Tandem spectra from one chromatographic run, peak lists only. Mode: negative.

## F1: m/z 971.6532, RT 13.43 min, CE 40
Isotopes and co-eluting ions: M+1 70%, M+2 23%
Dominant (above 60% of base peak): [115.9194]
Major (25-60%): [158.9745]
Trace (below 5%): [99.9242, 116.9271]

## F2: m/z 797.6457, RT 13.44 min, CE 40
Dominant (above 60% of base peak): [78.9575]
Major (25-60%): [797.6566]
Minor (5-25%): [168.0422]

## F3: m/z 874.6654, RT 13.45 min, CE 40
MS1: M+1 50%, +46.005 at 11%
Dominant (above 60% of base peak): [61.9868]
Minor (5-25%): [78.9573, 797.6547]
Trace (below 5%): [62.9442, 193.9362, 449.1876]

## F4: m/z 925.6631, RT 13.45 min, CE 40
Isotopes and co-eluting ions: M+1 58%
Dominant (above 60% of base peak): [112.9842]
Minor (5-25%): [68.9940, 78.9575, 107.9840, 222.1330, 302.7966, 758.0778]

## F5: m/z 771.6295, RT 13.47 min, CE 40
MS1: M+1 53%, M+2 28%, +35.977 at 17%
Dominant (above 60% of base peak): [78.9575]
Major (25-60%): [771.6408]
Minor (5-25%): [168.0422]

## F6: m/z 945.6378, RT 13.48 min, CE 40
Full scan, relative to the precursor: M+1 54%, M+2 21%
Dominant (above 60% of base peak): [115.9193]
Major (25-60%): [158.9745]
Trace (below 5%): [116.9272]

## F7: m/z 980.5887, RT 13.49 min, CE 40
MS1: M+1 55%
Dominant (above 60% of base peak): [90.9319, 91.9299, 149.9358]
Major (25-60%): [78.9575, 90.9223, 107.9249, 193.9258]
Minor (5-25%): [89.9241, 93.9454, 108.9325, 109.9403, 146.9220, 147.9206, 192.9285, 582.0591, 590.3276, 829.5079, 874.5610]

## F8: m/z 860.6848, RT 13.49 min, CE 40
Dominant (above 60% of base peak): [309.2800, 800.6198]
Major (25-60%): [78.9575, 283.2641]
Minor (5-25%): [168.0422, 255.2334, 337.3126]
Trace (below 5%): [224.0693, 281.2487, 508.3405]

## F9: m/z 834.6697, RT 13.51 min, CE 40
Dominant (above 60% of base peak): [78.9575, 283.2641, 774.6294]
Minor (5-25%): [80.9617, 168.0422, 255.2331, 311.2961, 773.6446]
Trace (below 5%): [152.9952, 169.0460, 170.0459, 508.3407, 772.6487]

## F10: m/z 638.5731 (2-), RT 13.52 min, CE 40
Dominant (above 60% of base peak): [592.5687]
Major (25-60%): [336.3288]
Minor (5-25%): [237.2225, 263.2378, 293.2849, 310.3121]
Trace (below 5%): [128.4635, 219.1529, 527.9343, 631.7744, 647.6749, 1126.9132]

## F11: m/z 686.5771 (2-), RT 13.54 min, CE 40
Dominant (above 60% of base peak): [310.3114]
Major (25-60%): [338.3427, 640.5737]
Minor (5-25%): [265.2537, 301.9096, 417.1624, 508.6989, 892.2400, 1050.4932]

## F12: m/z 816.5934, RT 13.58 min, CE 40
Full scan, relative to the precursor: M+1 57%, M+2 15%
Dominant (above 60% of base peak): [115.9193]
Major (25-60%): [78.9575, 158.9744, 327.2340, 816.5922]
Minor (5-25%): [132.8899, 184.0556, 242.7643, 283.2425, 448.8709, 506.3663, 610.7074, 784.4629]

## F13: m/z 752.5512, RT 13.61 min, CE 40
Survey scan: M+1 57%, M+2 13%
Dominant (above 60% of base peak): [115.9194]
Minor (5-25%): [158.9745]
Trace (below 5%): [99.9243, 116.9274]

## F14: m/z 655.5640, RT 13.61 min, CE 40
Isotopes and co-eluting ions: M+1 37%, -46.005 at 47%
Dominant (above 60% of base peak): [61.9868]

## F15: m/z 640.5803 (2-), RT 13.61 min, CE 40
Dominant (above 60% of base peak): [594.5753]
Minor (5-25%): [336.3288, 337.3317, 338.3345, 593.5693]
Trace (below 5%): [238.2267, 294.2884, 295.2934, 311.3147, 546.5549, 562.5465, 564.5665, 592.5714]

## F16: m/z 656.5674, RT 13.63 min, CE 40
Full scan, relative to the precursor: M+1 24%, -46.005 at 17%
Dominant (above 60% of base peak): [61.9868]

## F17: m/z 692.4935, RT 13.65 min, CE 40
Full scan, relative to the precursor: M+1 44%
Dominant (above 60% of base peak): [115.9194]
Minor (5-25%): [99.9243, 116.9269, 436.2521, 644.4758, 692.4952]
Trace (below 5%): [57.9590, 62.9779, 95.9582, 131.8660]

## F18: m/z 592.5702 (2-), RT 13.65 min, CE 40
Dominant (above 60% of base peak): [592.5685]
Major (25-60%): [336.3280]
Minor (5-25%): [237.2226, 263.2379, 293.2850, 310.3109, 311.2950, 544.5497, 562.5573]
Trace (below 5%): [266.2486, 268.2650, 309.3173, 337.2745, 352.3238, 364.3607, 560.5425]

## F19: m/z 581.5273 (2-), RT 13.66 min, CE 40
Dominant (above 60% of base peak): [535.5209]
Major (25-60%): [167.4539, 297.2890, 353.9014, 376.9892, 590.1997, 596.4895, 736.7783, 860.0355, 894.6615, 996.9667, 1066.9646]
Minor (5-25%): [89.3214, 89.6057, 93.2633, 167.7339, 227.4618]

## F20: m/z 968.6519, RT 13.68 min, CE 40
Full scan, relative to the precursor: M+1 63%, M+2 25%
Dominant (above 60% of base peak): [115.9193]
Major (25-60%): [158.9745]
Trace (below 5%): [99.9244, 116.9271]

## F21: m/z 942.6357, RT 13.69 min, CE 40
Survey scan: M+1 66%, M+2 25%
Dominant (above 60% of base peak): [115.9194]
Major (25-60%): [158.9745]
Trace (below 5%): [99.9247, 116.9272]

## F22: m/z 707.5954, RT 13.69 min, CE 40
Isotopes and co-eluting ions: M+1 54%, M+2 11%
Dominant (above 60% of base peak): [61.9868]

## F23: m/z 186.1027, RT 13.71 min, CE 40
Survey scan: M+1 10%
Dominant (above 60% of base peak): [186.1029]
Minor (5-25%): [115.9191, 170.0714]
Trace (below 5%): [70.0590, 92.9940, 99.9241, 116.9942, 142.8968, 145.0753, 158.8921, 166.9920]

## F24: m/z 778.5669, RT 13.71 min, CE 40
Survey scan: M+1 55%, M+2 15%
Dominant (above 60% of base peak): [115.9193]
Minor (5-25%): [158.9745]
Trace (below 5%): [99.9243, 116.9273]

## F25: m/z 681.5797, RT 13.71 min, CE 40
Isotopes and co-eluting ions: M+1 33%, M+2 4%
Dominant (above 60% of base peak): [61.9868]

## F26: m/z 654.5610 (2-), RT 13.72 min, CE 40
Dominant (above 60% of base peak): [94.1842, 95.3475, 95.8633, 101.2607, 120.9708, 354.9156, 940.2733, 948.6592, 1259.5552]

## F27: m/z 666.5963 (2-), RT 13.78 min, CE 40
Dominant (above 60% of base peak): [620.5918]
Major (25-60%): [96.6009]
Minor (5-25%): [130.9970, 178.1735, 179.4453, 243.9671, 365.3622, 753.8035, 1081.1531, 1333.6238]

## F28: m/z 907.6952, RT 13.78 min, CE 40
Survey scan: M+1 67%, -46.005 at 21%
Dominant (above 60% of base peak): [907.6921]
Minor (5-25%): [103.0455, 115.9564, 126.0549, 142.1880, 148.0239, 166.0506, 168.0667, 211.2285, 218.0645, 241.0315, 413.0401, 627.7156, 748.6076, 780.6320, 863.6977]

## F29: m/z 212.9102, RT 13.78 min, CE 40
Dominant (above 60% of base peak): [118.9228]
Minor (5-25%): [68.9942, 116.9946, 164.9956, 172.9849, 173.0007, 192.9897, 193.0081, 197.9906, 212.9103]
Trace (below 5%): [112.9844, 144.9894, 152.9950]

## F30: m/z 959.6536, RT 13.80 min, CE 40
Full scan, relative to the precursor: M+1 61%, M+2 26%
Dominant (above 60% of base peak): [115.9193]
Major (25-60%): [158.9746]
Trace (below 5%): [99.9243, 116.9268]

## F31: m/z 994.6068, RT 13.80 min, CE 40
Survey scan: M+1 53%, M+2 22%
Dominant (above 60% of base peak): [78.9575, 90.9320, 91.9298, 149.9358, 193.9262]
Major (25-60%): [90.9222, 107.9250, 192.9279, 888.5847]
Minor (5-25%): [89.9241, 93.9455, 109.9407, 146.9221, 147.9196, 604.3458, 703.5922, 714.0995, 771.4775]

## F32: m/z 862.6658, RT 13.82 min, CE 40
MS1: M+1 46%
Dominant (above 60% of base peak): [61.9868]
Minor (5-25%): [78.9573, 785.6556]
Trace (below 5%): [320.7128, 419.2537, 524.3320, 862.6702]

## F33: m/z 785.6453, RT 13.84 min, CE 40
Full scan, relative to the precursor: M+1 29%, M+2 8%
Dominant (above 60% of base peak): [78.9575]
Major (25-60%): [785.6560]
Minor (5-25%): [168.0422]

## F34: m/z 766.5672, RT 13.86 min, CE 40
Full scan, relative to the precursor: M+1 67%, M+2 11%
Dominant (above 60% of base peak): [115.9193]
Major (25-60%): [158.9744]
Trace (below 5%): [99.9241, 184.8610, 382.8391, 599.8922, 725.1216]

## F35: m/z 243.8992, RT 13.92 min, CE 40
Dominant (above 60% of base peak): [61.9868]
Major (25-60%): [115.9194]
Minor (5-25%): [158.9745, 197.9057, 243.9001]
Trace (below 5%): [99.9242, 119.9219, 151.9122, 159.8930, 215.8452]

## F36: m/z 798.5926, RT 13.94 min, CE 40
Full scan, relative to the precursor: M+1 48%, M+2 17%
Dominant (above 60% of base peak): [115.9193]
Minor (5-25%): [158.9743]
Trace (below 5%): [78.9575, 116.9267, 196.7953, 279.2324, 339.3266]

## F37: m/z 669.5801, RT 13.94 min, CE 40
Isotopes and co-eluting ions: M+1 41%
Dominant (above 60% of base peak): [61.9868]

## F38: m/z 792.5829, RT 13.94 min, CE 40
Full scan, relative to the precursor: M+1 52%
Dominant (above 60% of base peak): [115.9193]
Minor (5-25%): [158.9745]
Trace (below 5%): [116.9270, 152.1792, 255.2330, 347.2549, 411.2216, 558.5564, 602.5858]

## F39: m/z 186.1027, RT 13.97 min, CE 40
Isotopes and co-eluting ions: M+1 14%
Dominant (above 60% of base peak): [186.1028]
Major (25-60%): [115.9194]
Minor (5-25%): [99.9243, 116.9943, 170.0712]
Trace (below 5%): [53.0255, 61.9869, 63.0101, 73.9579, 92.9946, 104.0488, 105.9738, 142.8969, 145.0761, 158.8919, 166.9917]

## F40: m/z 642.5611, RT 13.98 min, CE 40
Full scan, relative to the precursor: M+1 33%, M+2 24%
Dominant (above 60% of base peak): [74.5634, 76.3538, 80.2645, 118.6944, 141.3856, 151.2309, 303.6143, 366.9037, 418.5539]

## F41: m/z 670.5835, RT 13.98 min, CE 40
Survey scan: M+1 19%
Dominant (above 60% of base peak): [61.9868]
Minor (5-25%): [55.0532, 129.0935, 320.3914, 577.0240]
Trace (below 5%): [169.2190]

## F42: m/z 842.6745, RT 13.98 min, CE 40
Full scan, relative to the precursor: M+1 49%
Dominant (above 60% of base peak): [796.6683]
Major (25-60%): [71.0123, 89.0229, 634.6147]
Minor (5-25%): [59.0123, 85.0281, 99.0133, 101.0231, 113.0230, 119.0337, 158.9525, 161.0450, 353.3418, 378.3760, 414.3271, 714.4768, 766.8293]
Trace (below 5%): [576.6498]

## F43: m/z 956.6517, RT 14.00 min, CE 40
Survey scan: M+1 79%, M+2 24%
Dominant (above 60% of base peak): [115.9193]
Major (25-60%): [158.9745]
Trace (below 5%): [99.9245, 116.9272]

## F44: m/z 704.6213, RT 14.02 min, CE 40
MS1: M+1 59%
Dominant (above 60% of base peak): [658.6193]
Major (25-60%): [115.9195]
Minor (5-25%): [63.9338, 124.1389, 139.0784, 222.9930, 312.3232, 332.7362, 448.0159]

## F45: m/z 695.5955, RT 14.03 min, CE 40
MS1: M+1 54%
Dominant (above 60% of base peak): [61.9868]
Minor (5-25%): [115.9194]
Trace (below 5%): [158.9749]

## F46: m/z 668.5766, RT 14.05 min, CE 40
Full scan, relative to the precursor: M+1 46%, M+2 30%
Dominant (above 60% of base peak): [112.0104, 116.9295, 276.2492, 308.9055, 354.4352, 640.6677]

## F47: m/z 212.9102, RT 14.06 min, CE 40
Dominant (above 60% of base peak): [118.9229]
Major (25-60%): [212.9106]
Minor (5-25%): [192.9898]
Trace (below 5%): [68.9941, 112.9843, 116.9944, 144.9897, 164.9962, 172.9850, 173.0011, 193.0079]

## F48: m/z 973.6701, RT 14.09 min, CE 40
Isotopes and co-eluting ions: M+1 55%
Dominant (above 60% of base peak): [115.9193]
Major (25-60%): [158.9745]
Trace (below 5%): [99.9244, 116.9270]

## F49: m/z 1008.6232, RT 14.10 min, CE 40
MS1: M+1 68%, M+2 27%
Dominant (above 60% of base peak): [78.9576, 90.9320, 91.9300, 149.9357]
Major (25-60%): [90.9223, 193.9261]
Minor (5-25%): [89.9243, 93.9455, 107.9251, 109.9406, 146.9218, 147.9200, 192.9285, 254.2475, 327.2319, 618.3627, 857.5449, 902.5954]

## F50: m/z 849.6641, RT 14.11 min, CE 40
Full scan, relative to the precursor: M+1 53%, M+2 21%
Dominant (above 60% of base peak): [78.9575, 799.6724]
Minor (5-25%): [168.0427]
Trace (below 5%): [239.0356, 264.3177, 318.6774, 565.3531, 672.8550, 696.4849, 733.4830, 799.8084]

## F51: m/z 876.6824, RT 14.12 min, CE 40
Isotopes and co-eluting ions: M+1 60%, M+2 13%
Dominant (above 60% of base peak): [61.9868]
Minor (5-25%): [78.9575, 799.6745]
Trace (below 5%): [300.3231, 331.2638, 431.4513]

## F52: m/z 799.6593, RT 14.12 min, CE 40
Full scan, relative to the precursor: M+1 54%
Dominant (above 60% of base peak): [78.9575]
Minor (5-25%): [168.0422]

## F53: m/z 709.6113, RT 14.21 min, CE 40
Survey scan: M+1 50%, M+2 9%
Dominant (above 60% of base peak): [61.9868]

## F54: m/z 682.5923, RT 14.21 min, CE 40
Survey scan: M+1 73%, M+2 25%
Dominant (above 60% of base peak): [313.9975, 409.1621, 513.1368, 671.0363]

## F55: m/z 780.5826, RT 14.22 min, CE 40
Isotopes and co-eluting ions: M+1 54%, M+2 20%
Dominant (above 60% of base peak): [115.9194]
Minor (5-25%): [158.9745]
Trace (below 5%): [99.9243, 116.9272]

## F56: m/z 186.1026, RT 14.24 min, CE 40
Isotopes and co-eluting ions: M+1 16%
Dominant (above 60% of base peak): [186.1028]
Major (25-60%): [115.9193]
Minor (5-25%): [99.9241, 145.0760, 170.0714]
Trace (below 5%): [61.9867, 77.9770, 101.0896, 116.9942, 128.1203, 142.8973, 158.8917, 184.0430]

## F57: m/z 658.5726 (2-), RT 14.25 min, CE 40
Dominant (above 60% of base peak): [369.2178, 528.0699, 582.0599, 658.5730, 854.0632, 1068.2480, 1145.5739, 1202.6111]

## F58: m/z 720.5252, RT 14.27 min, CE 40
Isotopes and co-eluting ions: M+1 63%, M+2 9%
Dominant (above 60% of base peak): [115.9193]
Minor (5-25%): [98.9475, 99.9244, 116.9272, 464.2839, 720.5281]
Trace (below 5%): [59.0764, 78.0193, 78.9578, 95.9037, 107.0587, 115.8722, 201.1778, 702.5265]

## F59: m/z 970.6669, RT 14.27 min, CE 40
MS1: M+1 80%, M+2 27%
Dominant (above 60% of base peak): [115.9193]
Major (25-60%): [158.9746]
Trace (below 5%): [99.9244, 116.9272]

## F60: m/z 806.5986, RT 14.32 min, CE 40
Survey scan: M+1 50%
Dominant (above 60% of base peak): [115.9194]
Minor (5-25%): [158.9745]
Trace (below 5%): [99.9241, 116.9274]

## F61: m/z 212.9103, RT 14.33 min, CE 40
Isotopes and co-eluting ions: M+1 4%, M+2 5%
Dominant (above 60% of base peak): [118.9229]
Minor (5-25%): [192.9900, 212.9104]
Trace (below 5%): [68.9941, 112.9842, 116.9944, 144.9897, 152.9951, 164.9961, 173.0012, 193.0065]

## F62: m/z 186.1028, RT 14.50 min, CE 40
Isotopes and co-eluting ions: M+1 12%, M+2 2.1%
Dominant (above 60% of base peak): [115.9193, 186.1028]
Minor (5-25%): [61.9867, 99.9244, 116.9942, 142.8966, 145.0757, 158.8919, 170.0715]
Trace (below 5%): [100.9447, 101.9225, 116.9192, 116.9268, 166.9916, 179.1857]

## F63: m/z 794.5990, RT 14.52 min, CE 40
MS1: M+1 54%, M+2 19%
Dominant (above 60% of base peak): [115.9193]
Minor (5-25%): [158.9744]
Trace (below 5%): [99.9242, 116.9273]

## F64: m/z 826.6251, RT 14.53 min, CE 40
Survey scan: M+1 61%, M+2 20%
Dominant (above 60% of base peak): [115.9193]
Major (25-60%): [158.9745]
Trace (below 5%): [116.9275, 124.9041, 279.2337, 432.2169, 721.4774]

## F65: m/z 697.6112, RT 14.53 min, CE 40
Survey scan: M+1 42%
Dominant (above 60% of base peak): [61.9868]

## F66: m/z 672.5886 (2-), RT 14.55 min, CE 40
Dominant (above 60% of base peak): [152.9944, 255.2337, 1274.3706, 1342.0946]
Major (25-60%): [220.7675, 222.9707, 421.6844, 511.7841, 538.8317, 589.9004, 672.5857, 848.1945, 923.7446, 967.1219]

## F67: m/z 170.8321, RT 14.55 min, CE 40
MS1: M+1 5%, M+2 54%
Dominant (above 60% of base peak): [170.8324]
Minor (5-25%): [61.9869, 92.9943, 104.9943, 142.9915]
Trace (below 5%): [64.0586, 68.9941, 105.1333, 120.9891, 126.8792, 127.0750, 130.9939, 144.0195, 150.9994]

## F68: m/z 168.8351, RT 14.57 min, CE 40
Dominant (above 60% of base peak): [168.8353]
Minor (5-25%): [68.9353, 92.9944, 120.9896, 125.0956, 128.9947]
Trace (below 5%): [97.0643, 115.9198, 141.0907, 148.9841, 149.0016]

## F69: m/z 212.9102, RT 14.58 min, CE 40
Dominant (above 60% of base peak): [118.9229]
Minor (5-25%): [212.9105]
Trace (below 5%): [68.9941, 112.9841, 192.9893]

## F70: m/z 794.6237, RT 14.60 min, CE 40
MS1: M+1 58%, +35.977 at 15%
Dominant (above 60% of base peak): [115.9193]
Major (25-60%): [219.0658, 779.6007, 794.6256]
Minor (5-25%): [107.1191, 153.8127, 158.9748, 357.8862, 673.7950]

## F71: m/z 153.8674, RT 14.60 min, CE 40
Dominant (above 60% of base peak): [153.8676]
Trace (below 5%): [61.9868, 95.9401]

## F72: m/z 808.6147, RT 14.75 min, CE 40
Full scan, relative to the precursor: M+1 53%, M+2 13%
Dominant (above 60% of base peak): [115.9193]
Minor (5-25%): [158.9750, 745.1401]
Trace (below 5%): [62.9220]

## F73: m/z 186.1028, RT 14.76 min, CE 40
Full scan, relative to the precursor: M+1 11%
Dominant (above 60% of base peak): [186.1028]
Major (25-60%): [115.9194]
Minor (5-25%): [116.9944, 170.0716]
Trace (below 5%): [61.9868, 70.0577, 92.9938, 99.9243, 108.9674, 113.9266, 127.8877, 133.9570, 142.8969, 145.0760, 158.8920, 166.9913]

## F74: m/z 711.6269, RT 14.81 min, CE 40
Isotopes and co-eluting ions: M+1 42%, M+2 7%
Dominant (above 60% of base peak): [61.9868]

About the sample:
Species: Mus musculus
Instrument: Thermo Q Exactive Plus Orbitrap
Method: negative ion mode, reversed phase C18
Genotype: Fgf21 floxed control (wild type)
Material: heart
Treatment: sham surgery (control)
Time: 2 weeks post-surgery
Dataset: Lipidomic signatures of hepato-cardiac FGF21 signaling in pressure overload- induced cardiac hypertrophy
